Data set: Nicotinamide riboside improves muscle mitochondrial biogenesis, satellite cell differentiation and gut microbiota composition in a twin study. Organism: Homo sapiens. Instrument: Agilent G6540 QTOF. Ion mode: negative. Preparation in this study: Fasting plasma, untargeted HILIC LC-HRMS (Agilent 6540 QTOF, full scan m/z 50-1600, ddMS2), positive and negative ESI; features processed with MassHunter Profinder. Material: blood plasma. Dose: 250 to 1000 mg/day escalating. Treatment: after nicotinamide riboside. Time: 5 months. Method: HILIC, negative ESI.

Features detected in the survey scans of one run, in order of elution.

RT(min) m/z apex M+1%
8.33 396.993 8.9e2 -
8.33 302.989 8.4e2 -
8.34 370.996 8.7e2 -
8.35 406.995 1.0e3 -
8.35 456.993 8.2e2 -
8.36 186.103 1.0e3 -
8.36 440.989 9.7e2 -
8.38 579.007 8.5e2 -
8.39 432.991 8.3e2 -
8.39 512.998 8.2e2 -
8.40 408.993 1.0e3 -
8.40 458.992 9.5e2 -
8.40 324.995 9.2e2 -
8.41 418.995 8.4e2 -
8.42 318.989 1.0e3 -
8.42 350.991 9.5e2 -
8.42 468.997 8.8e2 -
8.42 300.993 8.7e2 -
8.43 450.986 8.3e2 -
8.43 423.001 8.2e2 -
8.44 296.999 9.8e2 -
8.44 420.995 9.1e2 -
8.44 306.999 8.0e2 -
8.46 452.996 9.2e2 -
8.47 326.991 1.1e3 -
8.47 318.984 1.0e3 -
8.47 466.996 8.7e2 -
8.47 350.994 8.0e2 -
8.47 733.000 8.0e2 -
8.48 256.988 9.8e2 -
8.49 259.001 1.1e3 -
8.49 548.997 8.4e2 -
8.50 356.993 1.0e3 -
8.50 590.992 8.3e2 -
8.50 504.992 8.2e2 -
8.53 244.990 1.1e3 -
8.54 376.989 8.8e2 -
8.55 490.993 1.0e3 -
8.56 454.996 9.5e2 -
8.56 613.003 8.2e2 -
8.57 314.990 9.5e2 -
8.57 486.999 8.6e2 -
8.58 244.987 1.2e3 -
8.60 386.991 9.5e2 -
8.60 581.002 9.3e2 -
8.60 338.993 9.3e2 -
8.60 551.002 8.8e2 -
8.60 667.000 8.3e2 -
8.61 422.998 8.9e2 -
8.61 568.997 8.6e2 -
8.61 300.989 8.0e2 -
8.62 657.001 9.0e2 -
8.63 400.995 1.1e3 -
8.63 458.995 9.8e2 -
8.63 322.996 8.1e2 -
8.64 274.992 9.1e2 -
8.65 358.992 1.2e3 -
8.65 604.997 8.3e2 -
8.66 324.992 1.1e3 -
8.66 566.996 9.3e2 -
8.66 468.991 8.7e2 -
8.68 576.996 9.7e2 -
8.68 436.986 8.9e2 -
8.68 298.994 8.4e2 -
8.69 473.003 8.1e2 -
8.70 416.996 1.0e3 -
8.70 256.986 8.3e2 -
8.71 618.999 8.3e2 -
8.71 458.990 8.3e2 -
8.71 510.997 8.2e2 -
8.71 368.997 8.0e2 -
8.72 102.976 8.6e2 -
8.73 372.995 8.4e2 -
8.74 390.998 1.0e3 -
8.75 515.000 8.8e2 -
8.76 378.997 9.4e2 -
8.76 604.996 9.2e2 -
8.76 396.995 8.0e2 -
8.78 370.996 1.0e3 -
8.79 505.001 9.3e2 -
8.80 586.999 9.2e2 -
8.81 492.991 8.1e2 -
8.81 651.004 8.0e2 -
8.82 294.984 1.0e3 -
8.82 318.986 1.0e3 -
8.82 358.995 9.9e2 -
8.82 308.995 8.3e2 -
8.83 344.986 8.0e2 -
8.84 119.036 1.1e3 -
8.84 434.998 8.6e2 -
8.84 456.991 8.2e2 -
8.84 677.003 8.1e2 -
8.86 368.993 1.0e3 -
8.86 240.991 9.4e2 -
8.86 662.996 8.6e2 -
8.86 372.999 8.4e2 -
8.86 390.996 8.3e2 -
8.87 448.997 8.4e2 -
8.88 244.989 8.4e2 -
8.89 602.991 8.7e2 -
8.90 727.002 8.6e2 -
8.91 256.987 8.1e2 -
8.92 308.998 1.2e3 -
8.92 440.999 1.0e3 -
8.92 350.991 9.0e2 -
8.93 274.996 9.2e2 -
8.93 400.991 8.2e2 -
8.95 631.002 9.2e2 -
8.95 292.993 8.0e2 -
8.96 296.995 8.1e2 -
8.99 614.997 9.5e2 -
8.99 432.995 9.4e2 -
8.99 318.989 8.4e2 -
8.99 513.000 8.2e2 -
9.00 324.993 9.8e2 -
9.00 300.991 9.2e2 -
9.00 292.988 8.9e2 -
9.01 490.995 8.5e2 -
9.02 470.992 8.8e2 -
9.02 342.997 8.3e2 -
9.03 382.994 8.0e2 -
9.05 350.993 8.6e2 -
9.06 629.002 8.9e2 -
9.06 637.006 8.8e2 -
9.08 558.998 8.6e2 -
9.08 582.998 8.0e2 -
9.09 475.000 8.4e2 -
9.10 376.988 1.0e3 -
9.10 408.993 8.6e2 -
9.10 368.988 8.0e2 -
9.11 300.994 8.0e2 -
9.13 468.995 9.0e2 -
9.14 326.990 1.1e3 -
9.14 358.996 9.2e2 -
9.16 356.997 1.2e3 -
9.16 338.995 9.3e2 -
9.16 402.994 9.2e2 -
9.16 536.998 8.4e2 -
9.17 500.991 9.1e2 -
9.18 450.994 1.1e3 -
9.18 408.995 1.0e3 -
9.18 392.990 9.6e2 -
9.18 605.000 8.6e2 -
9.18 414.996 8.6e2 -
9.18 406.992 8.3e2 -
9.19 334.993 8.7e2 -
9.19 562.995 8.7e2 -
9.21 308.997 1.0e3 -
9.21 226.995 9.9e2 -
9.22 554.997 9.2e2 -
9.22 533.002 8.5e2 -
9.22 382.999 8.0e2 -
9.23 420.999 9.6e2 -
9.24 422.998 8.1e2 -
9.25 482.994 9.0e2 -
9.25 500.997 8.3e2 -
9.26 300.990 1.0e3 -
9.27 434.995 8.1e2 -
9.28 426.991 8.5e2 -
9.29 596.994 8.6e2 -
9.29 530.996 8.2e2 -
9.30 448.991 9.0e2 -
9.30 520.996 8.4e2 -
9.32 418.993 8.3e2 -
9.34 228.992 8.9e2 -
9.34 332.998 8.7e2 -
9.34 406.995 8.7e2 -
9.34 314.991 8.6e2 -
9.34 502.996 8.3e2 -
9.35 400.994 1.1e3 -
9.35 578.997 9.6e2 -
9.35 544.994 9.4e2 -
9.36 514.996 8.1e2 -
9.37 374.990 1.0e3 -
9.37 576.996 9.8e2 -
9.37 300.995 8.2e2 -
9.38 432.995 8.9e2 -
9.38 294.984 8.5e2 -
9.39 350.988 8.7e2 -
9.39 464.994 8.5e2 -
9.42 537.000 8.4e2 -
9.42 350.994 8.4e2 -
9.43 534.998 8.8e2 -
9.43 655.000 8.4e2 -
9.43 468.994 8.4e2 -
9.43 718.997 8.3e2 -
9.44 318.986 1.1e3 -
9.45 259.001 8.4e2 -
9.45 585.000 8.2e2 -
9.46 356.991 9.9e2 -
9.46 548.998 9.8e2 -
9.46 454.996 8.3e2 -
9.47 458.993 9.1e2 -
9.48 324.994 1.2e3 -
9.48 280.986 8.9e2 -
9.48 466.999 8.9e2 -
9.48 416.998 8.1e2 -
9.51 568.998 9.6e2 -
9.53 308.995 8.3e2 -
9.54 356.995 1.1e3 -
9.54 540.993 9.4e2 -
9.54 456.998 8.8e2 -
9.54 462.998 8.6e2 -
9.56 472.998 1.0e3 -
9.56 426.988 9.0e2 -
9.56 386.990 8.9e2 -
9.57 505.000 1.0e3 -
9.57 368.987 9.4e2 -
9.58 1033.991 1.1e3 -
9.58 560.998 9.1e2 -
9.58 533.002 8.8e2 -
9.58 382.998 8.3e2 -
9.59 605.009 8.5e2 -
9.60 358.997 9.8e2 -
9.60 512.997 8.0e2 -
9.62 424.992 8.3e2 -
9.63 428.999 8.5e2 -
9.63 562.999 8.0e2 -
9.65 268.986 1.2e3 -
9.65 418.995 8.7e2 -
9.66 439.000 9.1e2 -
9.67 515.001 8.8e2 -
9.67 484.995 8.1e2 -
9.68 434.994 9.2e2 -
9.68 452.995 8.4e2 -
9.68 391.003 8.0e2 -
9.69 420.999 1.0e3 -
9.70 639.006 9.0e2 -
9.71 326.992 1.0e3 -
9.71 574.999 8.5e2 -
9.72 230.989 9.5e2 -
9.72 384.996 8.6e2 -
9.72 553.000 8.4e2 -
9.73 294.985 1.2e3 -
9.74 358.997 1.1e3 -
9.77 482.993 8.8e2 -
9.79 300.993 1.1e3 -
9.79 464.999 8.0e2 -
9.82 426.987 9.4e2 -
9.83 344.989 8.9e2 -
9.83 534.995 8.3e2 -
9.83 180.973 8.2e2 -
9.84 455.000 8.7e2 -
9.84 352.990 8.4e2 -
9.85 376.990 1.1e3 -
9.85 342.991 8.7e2 -
9.85 180.988 8.2e2 -
9.86 130.993 1.1e3 -
9.86 356.998 8.9e2 -
9.86 368.989 8.7e2 -
9.87 502.999 1.0e3 -
9.87 391.000 9.3e2 -
9.87 637.000 8.5e2 -
9.88 454.992 1.0e3 -
9.88 240.991 8.3e2 -
9.89 408.993 1.0e3 -
9.90 522.997 9.7e2 -
9.90 228.992 8.1e2 -
9.91 472.996 9.3e2 -
9.91 458.991 8.5e2 -
9.92 396.994 8.2e2 -
9.92 751.010 8.2e2 -
9.95 414.998 8.4e2 -
9.96 256.986 9.9e2 -
9.96 474.998 9.8e2 -
9.96 484.993 8.3e2 -
9.97 314.990 1.1e3 -
9.98 486.992 9.3e2 -
9.99 439.001 1.0e3 -
10.00 294.986 1.2e3 -
10.01 348.994 8.2e2 -
10.02 356.995 1.0e3 -
10.03 300.995 9.8e2 -
10.04 318.983 8.6e2 -
10.04 454.998 8.1e2 -
10.05 456.994 9.1e2 -
10.06 616.995 8.4e2 -
10.08 440.996 1.0e3 -
10.09 406.997 9.5e2 -
10.09 356.992 9.1e2 -
10.11 259.002 8.4e2 -
10.11 532.996 8.1e2 -
10.12 601.003 8.8e2 -
10.12 372.994 8.4e2 -
10.13 276.993 1.1e3 -
10.13 570.996 8.0e2 -
10.14 498.997 1.0e3 -
10.14 483.003 8.7e2 -
10.14 256.989 8.7e2 -
10.14 664.995 8.1e2 -
10.15 367.002 9.7e2 -
10.15 256.985 8.6e2 -
10.15 422.996 8.4e2 -
10.15 230.990 8.3e2 -
10.15 540.994 8.2e2 -
10.15 807.010 8.2e2 -
10.17 560.994 1.1e3 -
10.17 368.993 1.1e3 -
10.17 490.997 9.7e2 -
10.17 582.994 8.7e2 -
10.17 595.001 8.7e2 -
10.17 470.996 8.2e2 -
10.17 564.997 8.2e2 -
10.18 587.001 9.6e2 -
10.20 308.996 1.3e3 -
10.20 436.996 9.2e2 -
10.21 408.991 8.4e2 -
10.22 468.996 8.5e2 -
10.23 452.998 9.0e2 -
10.23 322.995 8.7e2 -
10.24 376.991 8.5e2 -
10.24 522.999 8.3e2 -
10.25 473.000 8.7e2 -
10.27 338.995 1.0e3 -
10.27 344.984 9.3e2 -
10.27 386.993 8.9e2 -
10.28 324.995 1.0e3 -
10.28 440.999 8.6e2 -
10.29 576.998 8.2e2 -
10.30 308.999 1.2e3 -
10.30 506.993 1.0e3 -
10.30 390.998 9.4e2 -
10.31 326.993 1.1e3 -
10.32 418.995 8.8e2 -
10.32 543.001 8.2e2 -
10.32 549.005 8.1e2 -
10.33 450.991 1.0e3 -
10.33 350.992 8.2e2 -
10.33 262.995 8.0e2 -
10.34 334.994 8.7e2 -
10.34 516.998 8.0e2 -
10.35 1033.987 1.1e3 -
10.35 324.992 1.1e3 -
10.35 228.991 8.6e2 -
10.35 647.004 8.1e2 -
10.36 314.989 1.1e3 -
10.36 370.996 9.6e2 -
10.36 388.997 8.1e2 -
10.36 132.868 8.1e2 -
10.38 318.985 9.1e2 -
10.38 339.000 8.9e2 -
10.38 545.002 8.0e2 -
10.39 294.985 1.0e3 -
10.39 573.001 9.1e2 -
10.39 454.999 8.9e2 -
10.39 632.999 8.0e2 -
10.40 638.996 8.3e2 -
10.40 498.999 8.0e2 -
10.41 440.997 9.3e2 -
10.42 262.994 8.1e2 -
10.44 268.989 1.0e3 -
10.45 569.005 9.4e2 -
10.45 405.000 8.9e2 -
10.46 520.994 8.6e2 -
10.47 102.976 1.2e3 -
10.47 408.995 9.9e2 -
10.47 485.001 8.0e2 -
10.48 465.001 8.5e2 -
10.49 180.974 1.2e3 -
10.49 470.997 8.5e2 -
10.49 677.001 8.0e2 -
10.50 300.994 8.6e2 -
10.50 504.997 8.0e2 -
10.54 452.993 8.7e2 -
10.54 572.994 8.6e2 -
10.54 390.999 8.0e2 -
10.55 510.997 9.3e2 -
10.56 376.989 9.6e2 -
10.56 430.997 8.1e2 -
10.57 400.991 1.1e3 -
10.59 368.989 9.6e2 -
10.59 515.004 8.1e2 -
10.60 482.995 1.1e3 -
10.60 318.989 8.7e2 -
10.60 442.995 8.7e2 -
10.60 636.997 8.5e2 -
10.60 286.987 8.0e2 -
10.61 308.999 9.7e2 -
10.62 478.996 8.5e2 -
10.62 444.988 8.3e2 -
10.62 468.992 8.2e2 -
10.62 350.997 8.1e2 -
10.63 396.993 9.0e2 -
10.63 360.991 8.1e2 -
10.64 332.998 8.5e2 -
10.64 436.992 8.3e2 -
10.65 450.997 8.9e2 -
10.65 388.995 8.1e2 -
10.65 584.996 8.0e2 -
10.66 226.995 8.0e2 -
10.67 119.036 8.8e2 -
10.72 414.997 8.0e2 -
10.73 344.983 1.0e3 -
10.74 486.999 8.6e2 -
10.74 546.998 8.0e2 -
10.76 264.995 1.2e3 -
10.76 436.997 8.2e2 -
10.78 480.997 8.8e2 -
10.80 314.990 8.6e2 -
10.80 218.987 8.4e2 -
